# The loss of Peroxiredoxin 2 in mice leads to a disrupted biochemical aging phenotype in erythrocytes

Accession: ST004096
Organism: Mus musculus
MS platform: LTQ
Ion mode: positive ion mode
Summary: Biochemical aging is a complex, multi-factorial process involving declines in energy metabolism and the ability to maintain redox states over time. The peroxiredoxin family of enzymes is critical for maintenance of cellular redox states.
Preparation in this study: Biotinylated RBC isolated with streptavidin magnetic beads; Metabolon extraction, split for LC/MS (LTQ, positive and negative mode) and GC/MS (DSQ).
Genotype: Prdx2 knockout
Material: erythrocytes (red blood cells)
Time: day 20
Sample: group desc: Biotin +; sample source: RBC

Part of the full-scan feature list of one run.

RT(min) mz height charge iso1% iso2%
0.23 370.4 1.3e4 - - -
0.25 394.4 2.6e4 - - -
0.40 411.6 1.1e4 1 26 -
0.53 166.1 5.2e4 - - -
0.53 149.0 4.7e4 - - -
0.53 132.2 1.3e4 - - -
0.54 119.0 7.0e4 - - -
0.54 165.0 5.9e4 - - -
0.54 138.2 2.9e4 - - -
0.54 179.0 2.7e4 - - -
0.55 163.0 3.6e4 - - -
0.55 145.1 2.7e4 - - -
0.55 120.2 1.7e4 - - -
0.55 134.2 1.7e4 - - -
0.55 161.1 1.5e4 - - -
0.55 139.0 5.9e4 - - -
0.55 144.2 1.0e4 - - -
0.56 162.2 1.6e4 - - -
0.57 133.0 6.7e4 - - -
0.57 370.3 1.6e4 - - -
0.58 157.1 5.0e4 - - -
0.58 146.2 3.9e4 - - -
0.58 239.1 3.6e4 - - -
0.58 221.1 1.8e4 - - -
0.58 273.0 1.2e4 - - -
0.58 424.8 9.9e3 - - -
0.58 140.1 9.7e3 - - -
0.59 173.1 5.4e4 - - -
0.59 136.2 3.2e4 - - -
0.59 356.8 1.5e4 - - -
0.59 289.0 9.9e3 - - -
0.60 362.8 5.2e4 - - -
0.60 498.8 3.6e4 - - -
0.60 312.8 3.2e4 - - -
0.60 298.2 3.0e4 - - -
0.61 417.4 4.9e4 - - -
0.61 380.8 1.6e4 - - -
0.61 938.4 1.4e4 - - -
0.61 582.6 7.4e4 - - -
0.61 188.2 1.8e4 - - -
